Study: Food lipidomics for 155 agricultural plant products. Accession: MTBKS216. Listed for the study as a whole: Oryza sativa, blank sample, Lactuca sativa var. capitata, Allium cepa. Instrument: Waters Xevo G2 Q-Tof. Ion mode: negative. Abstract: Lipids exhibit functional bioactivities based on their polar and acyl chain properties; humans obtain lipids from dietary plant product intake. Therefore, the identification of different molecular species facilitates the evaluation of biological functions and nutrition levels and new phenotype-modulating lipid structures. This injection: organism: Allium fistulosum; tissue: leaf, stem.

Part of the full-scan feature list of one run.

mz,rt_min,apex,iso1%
162.842,1.05,3.7e2,-
341.046,1.05,2.5e2,-
223.839,1.05,1.9e2,-
322.716,1.05,3.1e2,-
669.459,1.05,3.0e2,-
221.840,1.06,7.5e2,-
305.931,1.06,6.6e2,-
299.001,1.06,3.3e2,-
123.056,1.06,2.3e2,-
223.836,1.07,1.8e2,-
263.886,1.08,3.6e2,-
158.981,1.08,2.2e2,-
255.824,1.08,4.9e2,-
195.809,1.08,4.6e2,-
297.865,1.09,2.0e2,-
401.928,1.09,2.7e2,-
305.937,1.09,5.0e2,-
199.804,1.09,3.2e2,-
263.890,1.09,2.5e2,-
132.864,1.10,4.2e2,-
142.882,1.11,3.3e2,-
303.944,1.11,2.8e2,-
184.874,1.11,2.8e2,-
341.052,1.11,3.3e2,-
141.867,1.11,2.0e2,-
257.822,1.11,6.8e2,-
255.827,1.11,5.7e2,-
132.869,1.11,2.5e2,-
137.007,1.11,1.8e2,-
210.953,1.12,6.1e2,-
178.978,1.12,5.4e2,-
223.840,1.12,4.7e2,-
197.807,1.12,4.0e2,-
318.721,1.12,3.0e2,-
255.821,1.12,3.1e2,-
158.975,1.13,3.0e2,-
134.862,1.13,1.8e2,-
137.011,1.14,2.5e2,-
162.839,1.14,4.0e2,-
669.453,1.14,2.0e2,-
303.939,1.14,2.9e2,-
263.888,1.15,4.8e2,-
125.871,1.15,2.7e2,-
320.714,1.16,3.5e2,-
206.970,1.16,3.3e2,-
144.882,1.16,2.2e2,-
160.843,1.17,7.0e2,-
206.972,1.17,3.1e2,-
123.056,1.17,2.9e2,-
299.863,1.17,2.0e2,-
197.809,1.17,6.4e2,-
669.439,1.17,2.9e2,-
199.806,1.17,2.7e2,-
303.940,1.18,3.2e2,-
309.174,1.18,2.8e2,-
144.886,1.19,1.8e2,-
136.052,1.19,2.7e2,-
223.838,1.19,2.5e2,-
180.919,1.19,2.0e2,-
210.952,1.19,6.0e2,-
142.881,1.20,4.9e2,-
160.844,1.20,3.8e2,-
341.052,1.21,2.8e2,-
169.877,1.21,2.5e2,-
376.276,1.21,5.0e2,-
158.977,1.22,5.3e2,-
263.890,1.22,3.3e2,-
255.820,1.22,3.3e2,-
722.359,1.22,3.8e2,-
322.721,1.22,3.4e2,-
322.707,1.22,3.8e2,-
675.361,1.23,6.1e2,-
261.889,1.23,3.8e2,-
178.978,1.23,3.8e2,-
257.819,1.23,3.3e2,-
195.811,1.23,2.7e2,-
144.877,1.23,1.8e2,-
1075.531,1.24,3.4e2,-
320.718,1.24,3.6e2,-
711.334,1.24,3.4e2,-
376.268,1.24,3.0e2,-
330.259,1.24,4.0e2,-
187.942,1.24,2.2e2,-
261.894,1.25,8.2e2,-
158.974,1.25,4.9e2,-
197.806,1.25,2.7e2,-
109.042,1.25,4.3e2,-
1075.512,1.26,3.3e2,-
1030.544,1.26,3.2e2,-
160.841,1.27,3.8e2,-
242.224,1.27,1.9e2,-
1076.523,1.27,6.7e2,-
376.274,1.28,6.0e2,-
260.933,1.28,2.0e2,-
691.423,1.28,1.8e2,-
187.861,1.28,2.7e2,-
1014.543,1.28,1.9e2,-
252.999,1.29,2.4e2,-
180.923,1.29,2.0e2,-
1112.499,1.30,2.3e2,-
146.936,1.30,1.8e2,-
1173.505,1.30,2.1e2,-
299.000,1.30,1.8e2,-
903.464,1.31,3.5e2,-
1111.517,1.31,2.2e2,-
1051.513,1.31,5.5e2,-
261.892,1.32,6.3e2,-
123.057,1.32,2.4e2,-
187.863,1.32,1.9e2,-
263.888,1.32,3.6e2,-
142.883,1.32,2.6e2,-
221.846,1.32,7.7e2,-
257.814,1.32,2.8e2,-
206.974,1.32,2.5e2,-
169.834,1.32,2.1e2,-
913.490,1.34,7.6e2,78
158.974,1.34,3.5e2,-
255.822,1.34,3.4e2,-
1050.516,1.34,3.2e2,-
905.454,1.34,2.8e2,-
322.720,1.35,2.6e2,-
174.953,1.35,2.8e2,-
223.837,1.35,7.6e2,-
1062.555,1.35,1.8e2,-
220.847,1.36,1.8e2,-
322.714,1.36,4.2e2,-
134.869,1.36,2.1e2,-
919.432,1.36,2.1e2,-
180.923,1.36,2.0e2,-
195.816,1.37,3.6e2,-
1049.495,1.37,3.0e2,-
474.256,1.37,2.0e2,-
256.957,1.37,1.9e2,-
903.455,1.37,6.4e2,-
507.268,1.37,2.5e2,-
929.483,1.38,5.4e2,70
320.714,1.38,4.9e2,-
341.048,1.38,2.8e2,-
914.488,1.39,4.9e2,-
134.863,1.39,3.4e2,-
263.890,1.39,2.9e2,-
109.041,1.40,7.6e2,-
916.472,1.40,3.9e2,-
144.882,1.40,3.3e2,-
123.057,1.40,2.0e2,-
257.818,1.41,5.6e2,-
303.937,1.41,3.5e2,-
116.928,1.41,2.1e2,-
120.053,1.41,1.9e2,-
670.457,1.41,1.8e2,-
339.915,1.41,3.1e2,-
162.841,1.41,2.6e2,-
261.893,1.41,5.0e2,-
255.820,1.41,4.6e2,-
767.408,1.41,2.3e2,-
297.867,1.41,2.1e2,-
130.039,1.42,2.7e2,-
256.956,1.42,2.5e2,-
160.839,1.42,2.3e2,-
889.436,1.42,3.9e2,-
137.009,1.42,3.2e2,-
305.943,1.42,2.4e2,-
125.875,1.42,2.1e2,-
901.466,1.42,2.0e2,-
891.423,1.42,1.9e2,-
127.871,1.42,1.8e2,-
197.807,1.43,3.8e2,-
293.176,1.43,3.3e2,-
507.277,1.43,2.0e2,-
951.422,1.43,1.9e2,-
318.718,1.43,2.3e2,-
134.035,1.43,2.0e2,-
481.259,1.44,4.1e2,-
206.973,1.44,3.4e2,-
223.838,1.44,2.1e2,-
295.223,1.45,5.5e2,-
194.081,1.45,4.8e2,-
141.872,1.45,3.6e2,-
324.710,1.45,3.0e2,-
899.452,1.45,3.2e2,-
144.879,1.45,2.6e2,-
767.418,1.46,6.7e2,-
197.804,1.46,4.6e2,-
549.286,1.46,4.6e2,-
195.810,1.46,4.3e2,-
162.835,1.46,2.7e2,-
210.949,1.47,5.4e2,-
297.868,1.47,2.7e2,-
320.714,1.47,6.2e2,-
293.172,1.47,2.9e2,-
106.042,1.47,1.8e2,-
669.450,1.47,5.7e2,-
178.979,1.47,2.4e2,-
142.885,1.47,1.9e2,-
322.714,1.48,5.7e2,-
134.866,1.48,3.0e2,-
261.889,1.48,3.0e2,-
180.922,1.48,1.9e2,-
325.187,1.49,4.4e2,-
164.836,1.49,1.9e2,-
125.875,1.49,1.8e2,-
576.312,1.49,4.9e2,-
299.866,1.49,2.4e2,-
206.971,1.50,1.8e2,-
513.301,1.50,7.8e2,-
158.976,1.51,6.2e2,-
137.008,1.51,2.4e2,-
324.714,1.51,2.4e2,-
195.808,1.51,2.1e2,-
551.277,1.51,4.0e2,-
318.718,1.51,2.4e2,-
669.454,1.52,2.9e2,-
341.053,1.52,2.0e2,-
252.999,1.53,2.9e2,-
181.839,1.53,2.0e2,-
263.891,1.54,4.8e2,-
210.948,1.54,3.1e2,-
162.840,1.55,2.9e2,-
303.938,1.56,4.5e2,-
671.465,1.56,4.0e2,-
324.710,1.56,2.2e2,-
257.823,1.56,4.8e2,-
564.336,1.57,5.7e2,-
565.325,1.57,4.3e2,-
195.810,1.57,2.9e2,-
187.861,1.57,2.5e2,-
106.037,1.57,3.3e2,-
137.010,1.57,2.9e2,-
483.273,1.58,4.9e2,-
549.288,1.58,3.5e2,-
341.046,1.58,1.8e2,-
182.834,1.58,2.1e2,-
669.450,1.59,3.2e2,-
199.809,1.59,2.2e2,-
318.720,1.59,2.0e2,-
134.867,1.59,1.8e2,-
666.064,1.59,7.4e2,-
174.957,1.60,2.1e2,-
146.941,1.60,1.8e2,-
261.892,1.60,4.5e2,-
560.318,1.60,2.3e2,-
210.947,1.60,2.3e2,-
305.934,1.60,2.3e2,-
559.305,1.61,7.9e2,-
261.894,1.61,6.2e2,-
320.714,1.61,4.4e2,-
178.974,1.61,2.1e2,-
195.812,1.63,4.2e2,-
206.977,1.63,3.3e2,-
137.008,1.63,2.3e2,-
210.952,1.63,4.2e2,-
142.880,1.63,2.6e2,-
132.866,1.63,2.1e2,-
106.039,1.63,3.0e2,-
306.934,1.64,6.7e2,-
263.896,1.64,2.2e2,-
337.206,1.65,1.9e2,-
201.797,1.65,3.2e2,-
255.823,1.66,6.0e2,-
223.842,1.67,3.9e2,-
504.307,1.67,1.8e2,-
324.715,1.67,3.3e2,-
669.454,1.67,3.0e2,-
669.437,1.68,3.7e2,-
101.934,1.68,2.4e2,-
671.460,1.68,2.5e2,-
399.917,1.68,2.1e2,-
210.948,1.69,4.3e2,-
178.982,1.69,2.3e2,-
106.042,1.69,1.9e2,-
565.326,1.69,4.1e2,-
199.806,1.69,2.2e2,-
162.839,1.70,3.2e2,-
691.443,1.70,2.9e2,-
195.810,1.71,7.9e2,-
263.890,1.71,4.8e2,-
303.940,1.71,3.5e2,-
169.877,1.71,2.3e2,-
210.952,1.72,6.4e2,-
322.716,1.72,6.7e2,-
137.011,1.73,2.7e2,-
699.386,1.73,2.0e2,-
324.714,1.74,2.1e2,-
671.469,1.74,2.7e2,-
144.884,1.74,2.4e2,-
106.041,1.74,1.8e2,-
597.301,1.78,3.0e2,-
158.977,1.79,4.6e2,-
561.336,1.79,3.6e2,-
162.837,1.79,2.6e2,-
137.007,1.80,3.1e2,-
125.874,1.82,4.0e2,-
320.711,1.82,3.9e2,-
123.055,1.82,2.1e2,-
194.082,1.82,2.0e2,-
305.936,1.83,2.8e2,-
132.863,1.83,2.1e2,-
399.916,1.83,2.0e2,-
160.842,1.84,2.7e2,-
869.470,1.84,2.0e2,-
297.867,1.85,3.0e2,-
257.819,1.85,4.7e2,-
320.718,1.85,4.1e2,-
134.036,1.85,2.1e2,-
223.848,1.85,2.0e2,-
223.836,1.85,2.4e2,-
645.209,1.86,2.0e2,-
199.807,1.87,3.5e2,-
162.841,1.87,3.2e2,-
160.837,1.87,2.7e2,-
359.873,1.87,2.3e2,-
261.892,1.88,4.9e2,-
142.879,1.88,2.4e2,-
144.876,1.88,1.8e2,-
255.819,1.90,5.8e2,-
259.819,1.90,3.7e2,-
167.876,1.90,3.3e2,-
227.794,1.90,2.4e2,-
485.274,1.90,3.8e2,-
200.861,1.90,2.8e2,-
252.994,1.90,2.4e2,-
102.942,1.90,3.5e2,-
101.931,1.91,2.2e2,-
199.803,1.92,2.3e2,-
305.934,1.92,1.8e2,-
197.809,1.93,8.0e2,-
158.974,1.93,6.1e2,-
263.891,1.93,5.2e2,-
142.886,1.93,4.0e2,-
322.713,1.95,4.5e2,-
144.923,1.95,2.5e2,-
257.822,1.95,4.1e2,-
106.042,1.95,2.5e2,-
130.042,1.95,2.3e2,-
169.875,1.95,2.2e2,-
299.868,1.96,3.3e2,-
259.821,1.96,2.1e2,-
132.870,1.96,2.0e2,-
137.008,1.96,1.8e2,-
305.938,1.96,3.6e2,-
322.719,1.96,4.7e2,-
144.921,1.96,2.3e2,-
485.276,1.97,2.1e2,-
324.714,1.97,2.1e2,-
669.451,1.97,4.2e2,-
162.840,1.98,3.6e2,-
299.003,1.98,2.1e2,-
144.881,1.99,4.6e2,-
158.973,1.99,3.7e2,-
670.462,1.99,1.9e2,-
142.881,2.00,2.9e2,-
160.841,2.01,4.5e2,-
144.929,2.02,3.0e2,-
195.810,2.02,4.5e2,-
303.939,2.02,2.6e2,-
194.081,2.04,2.4e2,-
124.056,2.04,3.0e2,-
669.449,2.05,5.7e2,-
322.713,2.05,4.1e2,-
339.916,2.05,1.9e2,-
261.891,2.05,5.9e2,-
299.866,2.05,2.8e2,-
123.056,2.06,2.7e2,-
671.470,2.06,2.2e2,-
261.894,2.07,6.0e2,-
669.457,2.08,3.3e2,-
255.823,2.09,6.0e2,-
318.716,2.09,2.4e2,-
144.925,2.09,2.0e2,-
130.041,2.09,2.0e2,-
109.038,2.10,8.0e2,-
263.890,2.10,2.9e2,-
305.938,2.10,1.8e2,-
299.006,2.10,1.8e2,-
220.847,2.11,2.6e2,-
399.937,2.11,2.3e2,-
137.008,2.11,2.3e2,-
160.838,2.12,4.0e2,-
313.973,2.12,3.6e2,-
671.463,2.12,3.1e2,-
670.455,2.12,2.3e2,-
299.863,2.12,4.7e2,-
158.976,2.13,5.5e2,-
142.881,2.13,3.5e2,-
174.962,2.13,3.0e2,-
210.948,2.13,2.2e2,-
691.451,2.13,2.2e2,-
600.343,2.13,7.7e2,18
115.917,2.13,2.2e2,-
261.889,2.14,3.5e2,-
678.369,2.15,2.3e2,-
602.340,2.16,6.7e2,-
724.355,2.16,3.5e2,-
551.355,2.16,3.5e2,-
257.823,2.17,5.3e2,-
144.881,2.17,2.5e2,-
206.973,2.17,2.1e2,-
174.950,2.18,3.2e2,-
662.339,2.19,7.9e2,-
678.347,2.19,2.4e2,-
